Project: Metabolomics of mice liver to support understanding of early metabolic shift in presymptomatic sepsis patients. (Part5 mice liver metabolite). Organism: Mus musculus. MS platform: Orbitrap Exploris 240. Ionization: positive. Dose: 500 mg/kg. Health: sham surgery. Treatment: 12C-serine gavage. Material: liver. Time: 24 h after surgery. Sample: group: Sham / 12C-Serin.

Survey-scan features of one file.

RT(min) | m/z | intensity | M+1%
5.57 | 487.257 | 2.7e5 | 41
5.57 | 375.224 | 1.9e5 | -
5.57 | 413.124 | 1.8e5 | -
5.57 | 650.399 | 1.5e5 | 93
5.57 | 577.308 | 1.4e5 | 62
5.57 | 542.276 | 1.4e5 | 50
5.58 | 437.214 | 4.8e5 | 46
5.58 | 349.154 | 4.4e5 | -
5.58 | 373.256 | 3.4e5 | -
5.58 | 150.058 | 2.3e5 | -
5.58 | 208.133 | 2.0e5 | 21
5.58 | 271.109 | 1.9e5 | -
5.58 | 247.111 | 1.7e5 | -
5.59 | 384.772 | 2.3e5 | -
5.59 | 429.744 | 1.9e5 | -
5.59 | 361.208 | 1.3e5 | -
5.60 | 643.391 | 5.8e5 | 75
5.60 | 429.263 | 3.5e5 | 64
5.60 | 508.261 | 2.6e5 | 56
5.60 | 300.217 | 2.2e5 | -
5.60 | 221.170 | 1.6e5 | -
5.60 | 542.330 | 1.4e5 | -
5.60 | 417.246 | 1.2e5 | -
5.62 | 260.160 | 1.0e6 | 12
5.62 | 213.160 | 3.8e5 | -
5.62 | 359.104 | 3.6e5 | -
5.62 | 338.859 | 3.3e5 | 44
5.62 | 282.143 | 2.9e5 | -
5.62 | 222.149 | 2.0e5 | -
5.62 | 423.235 | 2.0e5 | -
5.62 | 451.266 | 1.9e5 | -
5.63 | 476.272 | 1.3e6 | 19
5.63 | 485.359 | 1.1e6 | 27
5.63 | 376.263 | 8.8e5 | 47
5.63 | 328.094 | 7.8e5 | 13
5.63 | 321.099 | 5.9e5 | 30
5.63 | 522.304 | 5.3e5 | -
5.63 | 311.687 | 3.9e5 | 28
5.63 | 283.129 | 3.0e5 | -
5.63 | 357.866 | 2.5e5 | 68
5.63 | 261.655 | 2.0e5 | -
5.63 | 409.245 | 2.0e5 | -
5.63 | 641.191 | 1.9e5 | -
5.63 | 581.802 | 1.6e5 | -
5.63 | 264.159 | 1.3e5 | -
5.63 | 242.150 | 1.3e5 | -
5.63 | 413.138 | 1.3e5 | -
5.63 | 631.791 | 1.3e5 | -
5.63 | 536.296 | 1.2e5 | 61
5.64 | 316.212 | 6.2e5 | 20
5.64 | 203.139 | 5.6e5 | -
5.64 | 530.265 | 4.6e5 | 50
5.64 | 290.171 | 3.1e5 | -
5.64 | 402.271 | 1.3e5 | -
5.64 | 419.779 | 1.3e5 | -
5.65 | 302.196 | 1.2e6 | 16
5.65 | 275.100 | 9.2e5 | -
5.65 | 136.076 | 3.9e5 | -
5.65 | 399.266 | 3.2e5 | 38
5.65 | 291.074 | 1.7e5 | -
5.66 | 465.743 | 3.5e5 | 43
5.66 | 331.234 | 2.1e5 | -
5.66 | 417.246 | 1.6e5 | -
5.66 | 599.321 | 1.3e5 | 92
5.67 | 132.958 | 9.9e5 | 3
5.67 | 89.060 | 7.6e5 | -
5.67 | 133.086 | 6.5e5 | 6
5.67 | 390.187 | 3.7e5 | -
5.67 | 549.781 | 3.5e5 | 53
5.67 | 217.105 | 3.4e5 | -
5.67 | 177.112 | 2.7e5 | -
5.67 | 334.186 | 2.5e5 | -
5.67 | 107.070 | 2.3e5 | -
5.67 | 319.140 | 2.1e5 | -
5.67 | 527.338 | 2.0e5 | -
5.67 | 271.660 | 2.0e5 | -
5.67 | 274.176 | 1.4e5 | -
5.67 | 332.171 | 1.3e5 | -
5.68 | 118.086 | 8.9e5 | -
5.68 | 241.116 | 3.0e5 | -
5.68 | 382.245 | 2.7e5 | -
5.68 | 346.137 | 2.4e5 | -
5.68 | 477.293 | 2.1e5 | -
5.68 | 401.287 | 2.0e5 | -
5.68 | 558.361 | 2.0e5 | -
5.68 | 132.102 | 2.0e5 | -
5.68 | 359.240 | 1.8e5 | -
5.68 | 173.128 | 1.5e5 | -
5.68 | 247.129 | 1.5e5 | -
5.68 | 201.123 | 1.4e5 | -
5.70 | 292.133 | 9.6e5 | 12
5.70 | 324.156 | 6.6e5 | -
5.70 | 377.146 | 5.7e5 | 21
5.70 | 513.303 | 5.3e5 | 28
5.70 | 444.293 | 4.5e5 | -
5.70 | 137.046 | 3.8e5 | -
5.70 | 251.078 | 3.5e5 | -
5.70 | 494.261 | 3.1e5 | -
5.70 | 480.714 | 2.8e5 | 48
5.70 | 549.234 | 1.8e5 | -
5.70 | 273.059 | 1.7e5 | -
5.71 | 505.611 | 2.2e5 | 81
5.71 | 468.245 | 1.3e5 | -
5.72 | 233.149 | 3.2e5 | -
5.72 | 616.322 | 3.2e5 | 106
5.72 | 546.793 | 2.1e5 | 52
5.73 | 421.275 | 4.2e5 | 71
5.73 | 229.118 | 4.2e5 | -
5.73 | 72.081 | 3.6e5 | -
5.73 | 225.121 | 3.3e5 | -
5.73 | 631.409 | 2.5e5 | 62
5.73 | 228.134 | 1.7e5 | -
5.74 | 413.607 | 8.5e5 | 71
5.74 | 340.198 | 6.0e5 | 14
5.74 | 522.667 | 4.3e5 | 86
5.74 | 619.907 | 4.0e5 | 60
5.74 | 373.281 | 3.8e5 | 19
5.74 | 331.234 | 3.6e5 | -
5.74 | 268.127 | 3.3e5 | -
5.74 | 317.161 | 2.4e5 | -
5.74 | 574.310 | 1.9e5 | -
5.75 | 384.772 | 1.2e6 | 47
5.75 | 365.182 | 8.6e5 | 32
5.75 | 369.219 | 6.3e5 | 39
5.75 | 357.747 | 5.6e5 | 40
5.75 | 460.217 | 4.8e5 | 45
5.75 | 256.850 | 3.3e5 | 48
5.75 | 300.202 | 3.2e5 | -
5.75 | 286.176 | 1.9e5 | -
5.75 | 283.175 | 1.8e5 | -
5.75 | 345.250 | 1.7e5 | -
5.75 | 354.079 | 1.4e5 | -
5.75 | 457.241 | 1.4e5 | -
5.77 | 494.265 | 4.4e5 | 45
5.77 | 505.256 | 2.8e5 | 52
5.77 | 275.124 | 1.5e5 | -
5.77 | 162.076 | 1.4e5 | -
5.77 | 421.923 | 1.3e5 | 92
5.78 | 118.086 | 9.1e5 | -
5.78 | 281.150 | 8.3e5 | 14
5.78 | 302.160 | 5.9e5 | -
5.78 | 595.353 | 4.9e5 | 68
5.78 | 360.213 | 4.8e5 | -
5.78 | 90.055 | 4.5e5 | -
5.78 | 401.287 | 3.9e5 | -
5.78 | 283.104 | 3.1e5 | -
5.78 | 459.293 | 2.8e5 | -
5.78 | 273.174 | 2.0e5 | -
5.78 | 279.134 | 2.0e5 | -
5.78 | 397.238 | 1.9e5 | -
5.78 | 592.620 | 1.8e5 | 128
5.78 | 473.308 | 1.6e5 | -
5.78 | 545.341 | 1.4e5 | -
5.78 | 359.240 | 1.4e5 | -
5.79 | 202.107 | 1.3e6 | -
5.79 | 243.134 | 1.1e6 | 12
5.79 | 242.150 | 9.4e5 | -
5.79 | 258.074 | 5.3e5 | -
5.79 | 282.143 | 5.2e5 | 10
5.79 | 184.097 | 4.2e5 | -
5.79 | 423.224 | 4.0e5 | 28
5.79 | 350.153 | 3.8e5 | -
5.79 | 446.272 | 3.0e5 | -
5.79 | 415.737 | 2.4e5 | 31
5.79 | 292.132 | 2.3e5 | -
5.79 | 288.192 | 1.8e5 | -
5.79 | 221.116 | 1.6e5 | -
5.79 | 372.722 | 1.5e5 | 57
5.79 | 393.225 | 1.4e5 | -
5.80 | 240.079 | 6.4e5 | -
5.80 | 120.081 | 4.9e5 | -
5.80 | 269.160 | 4.3e5 | 17
5.80 | 259.105 | 1.7e5 | -
5.80 | 598.308 | 1.4e5 | -
5.80 | 444.246 | 1.4e5 | -
5.81 | 249.127 | 1.0e6 | -
5.81 | 501.754 | 2.9e5 | 46
5.81 | 429.725 | 2.0e5 | 54
5.81 | 384.115 | 1.8e5 | -
5.81 | 382.197 | 1.7e5 | -
5.81 | 331.198 | 1.6e5 | -
5.81 | 333.156 | 1.5e5 | -
5.81 | 419.734 | 1.3e5 | -
5.82 | 179.070 | 1.3e6 | 10
5.82 | 265.122 | 5.6e5 | -
5.82 | 218.079 | 4.1e5 | -
5.82 | 136.076 | 4.0e5 | -
5.82 | 311.160 | 2.6e5 | -
5.82 | 206.139 | 2.6e5 | -
5.82 | 137.060 | 2.3e5 | -
5.82 | 272.202 | 1.9e5 | -
5.82 | 544.255 | 1.4e5 | -
5.82 | 234.177 | 1.3e5 | -
5.82 | 350.174 | 1.3e5 | -
5.83 | 189.123 | 8.4e5 | -
5.83 | 221.170 | 4.9e5 | 28
5.83 | 143.118 | 2.4e5 | -
5.83 | 362.132 | 1.9e5 | -
5.83 | 340.150 | 1.9e5 | -
5.83 | 543.825 | 1.8e5 | 78
5.83 | 297.145 | 1.7e5 | -
5.83 | 657.357 | 1.4e5 | -
5.84 | 247.129 | 6.7e5 | -
5.84 | 458.309 | 6.0e5 | 22
5.84 | 254.094 | 3.7e5 | -
5.84 | 396.209 | 2.0e5 | -
5.84 | 468.731 | 1.4e5 | -
5.84 | 256.091 | 1.3e5 | -
5.86 | 477.235 | 6.1e5 | 23
5.86 | 501.315 | 5.7e5 | -
5.86 | 523.257 | 5.2e5 | 48
5.86 | 425.215 | 4.7e5 | 46
5.86 | 104.071 | 3.1e5 | -
5.86 | 300.155 | 2.3e5 | -
5.86 | 431.214 | 2.2e5 | -
5.86 | 409.748 | 2.2e5 | -
5.86 | 373.256 | 1.5e5 | -
5.86 | 245.090 | 1.2e5 | -
5.87 | 132.102 | 1.3e6 | 6
5.87 | 373.244 | 1.1e6 | 17
5.87 | 225.121 | 8.1e5 | 10
5.87 | 157.133 | 3.4e5 | -
5.87 | 185.128 | 2.3e5 | -
5.87 | 437.286 | 2.0e5 | -
5.87 | 274.176 | 1.7e5 | -
5.87 | 395.227 | 1.6e5 | -
5.88 | 290.171 | 1.4e6 | 13
5.88 | 312.153 | 1.2e6 | -
5.88 | 401.287 | 2.7e5 | 19
5.88 | 536.840 | 1.9e5 | 57
5.88 | 252.109 | 1.3e5 | -
5.89 | 255.132 | 6.9e5 | -
5.89 | 256.850 | 4.6e5 | 57
5.89 | 300.217 | 3.7e5 | -
5.89 | 306.145 | 3.4e5 | -
5.89 | 418.279 | 3.2e5 | 75
5.89 | 215.139 | 2.4e5 | -
5.89 | 556.345 | 2.3e5 | -
5.89 | 201.123 | 1.9e5 | -
5.89 | 567.009 | 1.6e5 | 91
5.89 | 502.299 | 1.6e5 | -
5.89 | 599.831 | 1.6e5 | 49
5.89 | 692.374 | 1.5e5 | 32
5.89 | 187.144 | 1.5e5 | -
5.90 | 444.223 | 6.1e5 | 48
5.90 | 364.719 | 4.0e5 | 37
5.90 | 333.192 | 3.1e5 | -
5.90 | 589.260 | 2.0e5 | 66
5.90 | 414.240 | 1.4e5 | -
5.91 | 369.175 | 8.8e5 | -
5.91 | 314.716 | 8.4e5 | 33
5.91 | 347.193 | 8.3e5 | -
5.91 | 281.099 | 7.0e5 | -
5.91 | 331.198 | 3.4e5 | -
5.91 | 269.160 | 3.3e5 | -
5.91 | 353.180 | 1.7e5 | -
5.92 | 308.197 | 1.3e6 | 16
5.92 | 253.128 | 5.9e5 | -
5.92 | 437.251 | 4.0e5 | -
5.92 | 350.171 | 3.0e5 | -
5.92 | 270.155 | 1.7e5 | -
5.94 | 276.181 | 7.0e5 | -
5.94 | 159.102 | 3.4e5 | -
5.94 | 242.666 | 3.2e5 | -
5.94 | 487.782 | 2.2e5 | -
5.94 | 499.252 | 2.1e5 | -
5.94 | 258.170 | 2.0e5 | -
5.94 | 509.955 | 1.6e5 | -
5.94 | 345.145 | 1.5e5 | -
5.94 | 360.213 | 1.3e5 | -
5.95 | 344.211 | 1.1e6 | 34
5.95 | 386.213 | 4.1e5 | -
5.95 | 253.152 | 3.6e5 | -
5.95 | 597.291 | 2.1e5 | -
5.95 | 427.140 | 1.6e5 | -
5.95 | 327.181 | 1.3e5 | -
5.95 | 445.214 | 1.3e5 | -
5.96 | 288.192 | 1.4e6 | -
5.96 | 645.877 | 5.9e5 | 72
5.96 | 313.122 | 5.6e5 | 16
5.96 | 310.174 | 5.4e5 | -
5.96 | 450.209 | 5.1e5 | 46
5.96 | 199.144 | 4.3e5 | -
5.96 | 554.330 | 3.5e5 | 63
5.96 | 480.785 | 3.1e5 | -
5.96 | 344.228 | 3.0e5 | -
5.96 | 430.920 | 2.6e5 | 91
5.96 | 405.733 | 2.5e5 | -
5.96 | 755.077 | 1.7e5 | -
5.96 | 581.310 | 1.6e5 | -
5.96 | 526.863 | 1.6e5 | 52
5.96 | 389.206 | 1.6e5 | -
5.96 | 373.281 | 1.3e5 | -
5.97 | 350.217 | 8.2e5 | 59
5.97 | 524.822 | 7.4e5 | 46
5.97 | 250.093 | 5.2e5 | -
5.97 | 361.198 | 5.2e5 | -
5.97 | 540.180 | 2.9e5 | -
5.97 | 425.251 | 2.0e5 | -
5.97 | 444.293 | 1.6e5 | -
5.98 | 701.438 | 1.4e6 | 78
5.98 | 283.126 | 3.2e5 | -
5.98 | 485.934 | 3.1e5 | -
5.98 | 831.421 | 2.5e5 | 42
5.98 | 517.304 | 1.9e5 | -
5.98 | 183.149 | 1.6e5 | -
5.98 | 165.112 | 1.5e5 | -
5.98 | 473.573 | 1.3e5 | 64
5.98 | 708.372 | 1.3e5 | 136
5.98 | 853.404 | 1.2e5 | -
5.99 | 254.094 | 1.3e6 | -
5.99 | 603.829 | 1.0e6 | 61
5.99 | 501.303 | 5.5e5 | -
5.99 | 343.531 | 4.5e5 | 60
5.99 | 416.756 | 4.1e5 | -
5.99 | 256.091 | 4.0e5 | -
5.99 | 541.792 | 3.5e5 | 63
5.99 | 658.341 | 3.5e5 | 77
5.99 | 523.285 | 3.2e5 | -
5.99 | 542.042 | 3.1e5 | -
5.99 | 722.054 | 2.8e5 | 102
5.99 | 508.590 | 2.2e5 | -
5.99 | 484.911 | 1.9e5 | 83
5.99 | 401.287 | 1.6e5 | -
6.00 | 256.175 | 9.4e5 | -
6.00 | 462.238 | 6.9e5 | -
6.00 | 133.086 | 6.4e5 | -
6.00 | 362.538 | 6.3e5 | 64
6.00 | 409.172 | 5.5e5 | -
6.00 | 381.225 | 4.4e5 | -
6.00 | 255.132 | 3.6e5 | -
6.00 | 241.095 | 2.4e5 | -
6.00 | 441.225 | 1.9e5 | 55
6.00 | 177.112 | 1.8e5 | -
6.00 | 543.303 | 1.5e5 | -
6.00 | 352.187 | 1.5e5 | -
6.01 | 251.106 | 1.1e6 | -
6.01 | 267.134 | 8.1e5 | -
6.01 | 364.755 | 6.0e5 | 44
6.01 | 359.543 | 5.4e5 | 39
6.01 | 508.237 | 4.1e5 | -
6.01 | 269.096 | 2.6e5 | -
6.01 | 560.314 | 2.4e5 | -
6.01 | 273.088 | 2.2e5 | -
6.01 | 219.134 | 1.8e5 | -
6.01 | 359.229 | 1.7e5 | -
6.01 | 685.365 | 1.4e5 | 127
6.01 | 685.616 | 1.3e5 | -
6.01 | 436.217 | 1.3e5 | -
6.02 | 302.207 | 1.2e6 | 16
6.02 | 490.281 | 7.9e5 | -
6.02 | 317.179 | 5.6e5 | 55
6.02 | 213.160 | 3.3e5 | -
6.02 | 229.118 | 2.9e5 | -
6.02 | 602.360 | 2.8e5 | -
6.02 | 269.111 | 2.8e5 | -
6.02 | 324.189 | 2.6e5 | -
6.02 | 401.909 | 2.3e5 | -
6.02 | 351.243 | 2.3e5 | 85
6.02 | 334.140 | 2.3e5 | -
6.02 | 201.123 | 2.0e5 | -
6.02 | 581.319 | 1.9e5 | -
6.02 | 526.361 | 1.8e5 | -
6.04 | 434.249 | 1.0e6 | 44
6.04 | 373.245 | 5.7e5 | -
6.04 | 221.095 | 5.3e5 | -
6.04 | 397.232 | 5.0e5 | -
6.04 | 450.218 | 4.4e5 | -
6.04 | 705.446 | 3.3e5 | -
6.04 | 648.689 | 3.0e5 | 100
6.04 | 553.801 | 2.9e5 | -
6.04 | 243.077 | 2.8e5 | -
6.04 | 470.633 | 2.7e5 | 107
6.04 | 293.117 | 2.3e5 | -
6.04 | 604.303 | 1.8e5 | -
6.04 | 461.208 | 1.7e5 | -
6.05 | 296.158 | 8.8e5 | -
6.05 | 491.640 | 6.4e5 | 86
6.05 | 313.186 | 3.2e5 | -
6.05 | 104.053 | 2.6e5 | -
6.05 | 736.958 | 2.2e5 | 77
6.05 | 363.170 | 1.3e5 | -
6.06 | 472.633 | 8.9e5 | 94
6.06 | 456.767 | 5.4e5 | 49
6.06 | 292.133 | 3.9e5 | -
6.06 | 708.447 | 3.9e5 | 63
6.06 | 538.214 | 2.4e5 | -
6.06 | 373.233 | 2.4e5 | 59
6.06 | 218.085 | 2.1e5 | -
6.06 | 330.213 | 1.5e5 | -
6.06 | 480.271 | 1.3e5 | -
6.07 | 621.027 | 7.4e5 | 112
6.07 | 69.045 | 6.2e5 | -
6.07 | 372.190 | 6.0e5 | -
6.07 | 466.273 | 5.5e5 | -
6.07 | 453.259 | 4.9e5 | 54
6.07 | 466.022 | 4.8e5 | 65
6.07 | 502.786 | 3.4e5 | 73
6.07 | 275.100 | 3.0e5 | -
6.07 | 526.769 | 2.7e5 | -
